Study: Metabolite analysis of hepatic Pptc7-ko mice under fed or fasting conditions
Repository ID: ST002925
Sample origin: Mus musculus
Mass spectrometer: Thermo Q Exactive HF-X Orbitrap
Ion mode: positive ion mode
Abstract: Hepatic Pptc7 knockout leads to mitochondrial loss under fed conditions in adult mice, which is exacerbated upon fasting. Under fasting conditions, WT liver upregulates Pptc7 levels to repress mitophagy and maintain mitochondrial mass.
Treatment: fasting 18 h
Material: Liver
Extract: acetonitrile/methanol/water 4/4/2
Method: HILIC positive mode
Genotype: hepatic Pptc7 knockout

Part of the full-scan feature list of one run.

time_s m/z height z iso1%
553 339.1499 4.0e5 - -
553 257.4131 3.9e5 - -
553 118.7436 2.7e5 - -
554 298.0573 2.8e6 1 13
554 333.1330 2.6e6 1 12
554 74.0971 1.5e6 - -
554 241.1032 1.2e6 - -
554 415.1365 1.1e6 - -
554 141.0653 9.9e5 - -
554 195.5992 8.7e5 - -
554 258.1443 8.0e5 - -
554 157.5729 6.7e5 - -
554 399.1588 6.1e5 - -
554 355.1146 5.4e5 - -
554 279.1289 4.9e5 - -
554 117.4348 4.0e5 - -
554 256.8778 3.9e5 - -
554 178.0242 3.5e5 - -
554 431.1012 3.3e5 - -
554 364.0825 3.3e5 - -
554 491.1221 2.5e5 - -
554 200.0767 1.4e6 - -
554 132.1383 9.2e5 - -
554 317.1556 6.0e5 - -
554 159.1128 5.5e5 - -
554 137.0598 4.6e5 - -
554 275.0530 2.4e5 - -
555 121.0942 3.0e5 - -
555 358.0656 3.0e5 - -
555 276.0751 2.7e5 - -
555 222.1831 4.8e5 - -
555 304.0741 4.3e5 - -
555 120.0868 2.8e5 - -
556 118.4013 1.3e6 - -
556 117.7727 1.3e6 - -
556 140.4748 3.3e5 - -
556 225.0719 3.1e5 - -
556 208.0749 2.9e5 - -
556 440.0688 2.8e5 - -
556 167.0485 1.9e6 - -
556 166.0548 4.7e5 - -
557 104.0379 3.0e6 1 6
558 103.8476 1.0e6 - -
558 104.3679 1.0e6 - -
558 200.0230 9.8e5 - -
558 104.6513 2.7e5 - -
558 404.9929 3.3e5 - -
558 270.2021 2.4e5 - -
559 258.1699 4.5e5 - -
559 138.0550 2.4e6 1 10
559 160.0369 8.5e5 - -
559 320.0651 3.4e5 - -
559 183.0245 2.4e5 - -
560 83.0610 1.9e6 - -
560 279.0386 7.8e5 - -
560 364.0161 4.2e5 - -
560 103.5676 2.7e5 - -
561 379.9939 6.2e5 - -
561 380.2558 5.9e5 - -
561 263.0610 3.4e5 - -
561 203.0525 2.7e5 - -
561 278.9552 2.4e5 - -
562 420.9704 4.7e5 - -
562 240.1205 1.2e6 1 18
563 322.9899 2.4e5 - -
563 263.9848 2.3e5 - -
564 105.0426 1.9e6 - -
564 184.0454 3.3e5 - -
564 136.0757 1.2e6 - -
564 165.0545 1.2e6 - -
564 226.0447 4.3e5 - -
564 123.0441 3.4e5 - -
564 187.0365 2.7e5 - -
564 231.0005 2.6e5 - -
564 426.9876 2.6e5 - -
565 104.1762 2.0e6 - -
565 104.0377 1.6e6 - -
566 104.1764 2.2e6 - -
566 105.0426 2.1e6 - -
566 86.0970 1.2e6 - -
566 344.9844 9.6e5 - -
566 104.0397 7.4e5 - -
566 103.8485 5.1e5 - -
566 338.9674 4.5e5 - -
567 120.9663 2.8e5 - -
567 446.3108 6.4e5 1 25
567 162.0760 3.6e5 - -
568 172.0603 4.5e5 - -
568 269.0808 2.7e5 - -
569 84.0814 8.5e5 - -
569 233.0508 5.0e5 - -
569 171.0763 3.0e5 - -
569 79.9903 2.6e5 - -
569 84.0450 2.5e5 - -
569 783.5716 2.4e5 - -
569 260.1491 1.4e6 1 15
569 104.0379 1.0e6 - -
569 174.0501 6.4e5 - -
569 808.5806 2.4e5 - -
570 122.0813 1.7e6 - -
570 170.0786 2.5e5 - -
570 148.0968 7.8e5 - -
570 207.0796 3.1e5 - -
570 180.0866 3.1e5 - -
573 119.0816 5.6e5 - -
574 105.0427 2.5e6 - -
574 86.0970 1.2e6 1 7
574 104.0380 7.6e5 - -
574 124.0871 6.7e5 1 10
575 225.2073 8.2e5 - -
576 106.0866 1.0e6 - -
576 218.1135 5.4e5 - -
576 240.0954 5.1e5 - -
576 201.0869 4.1e5 - -
576 444.2956 6.5e5 1 21
576 351.0014 2.7e5 - -
577 688.1562 6.4e5 1 32
578 74.0971 1.6e6 - -
579 124.0871 6.9e5 - -
579 107.9672 6.8e5 - -
579 113.1076 2.8e5 - -
580 104.0380 4.6e5 - -
580 374.2537 4.4e5 1 19
581 198.0873 2.5e6 1 9
581 201.1961 4.5e5 - -
581 128.9537 4.2e5 - -
582 163.0478 6.5e5 - -
582 455.1264 3.0e5 - -
583 95.0609 8.5e5 - -
583 136.0870 3.4e5 - -
583 164.1282 1.2e6 1 8
583 148.0345 9.6e5 - -
583 497.1337 2.4e5 - -
584 138.0552 9.3e5 - -
584 378.1329 7.4e5 1 15
584 158.1288 6.4e5 - -
584 270.1124 2.7e5 - -
584 437.1932 2.7e5 - -
584 243.0653 2.4e5 - -
585 685.4356 9.1e5 1 54
585 160.0343 2.0e6 - -
585 105.0429 1.4e6 - -
585 277.0472 3.9e5 - -
586 255.0652 6.0e5 - -
586 214.0386 3.6e5 - -
587 157.0972 1.0e6 1 8
587 418.2798 9.1e5 1 26
587 778.5165 9.8e5 1 53
587 227.0072 6.6e5 - -
587 228.0865 4.9e5 1 9
587 298.1067 3.6e5 - -
587 220.9989 2.8e5 - -
588 218.1750 6.7e5 1 12
588 116.1520 3.4e5 - -
589 72.0815 4.8e5 - -
589 179.1179 4.7e5 - -
589 211.0123 4.0e5 - -
589 288.2532 3.1e5 - -
589 241.1546 2.9e5 - -
590 372.2380 2.2e6 1 21
590 212.0950 1.7e6 1 7
590 721.5069 1.6e6 1 52
590 105.0743 1.4e6 - -
590 155.0426 9.6e5 - -
590 234.0770 8.4e5 1 7
590 766.5167 7.9e5 1 45
590 145.0972 5.6e5 - -
590 221.0034 4.3e5 - -
590 400.3421 4.1e5 - -
590 426.3578 3.5e5 - -
590 132.0656 3.5e5 - -
590 304.1577 2.7e5 - -
590 255.1450 2.7e5 - -
590 133.0609 2.5e5 - -
590 186.0736 2.4e5 - -
591 143.0815 2.5e6 1 7
591 173.0921 6.3e5 1 8
591 80.0501 3.1e5 - -
591 123.0555 1.6e6 1 8
592 83.0610 2.8e6 - -
592 304.1753 2.4e5 - -
593 978.3204 2.0e6 1 43
594 190.0256 1.3e6 - -
594 416.2642 1.2e6 1 20
594 153.0329 6.1e5 - -
594 998.2872 2.7e5 1 60
594 176.1645 1.9e6 1 12
594 976.3054 1.9e6 1 40
594 144.9822 1.3e6 1 5
594 320.2067 1.1e6 1 19
594 274.2739 6.7e5 - -
594 261.1445 5.2e5 - -
594 370.2224 5.0e5 1 24
594 473.2648 4.5e5 1 29
594 708.5127 4.3e5 1 41
594 118.1228 4.2e5 - -
594 105.0374 3.9e5 - -
594 460.2695 3.0e5 - -
594 157.1699 2.7e5 - -
594 366.1914 2.4e5 - -
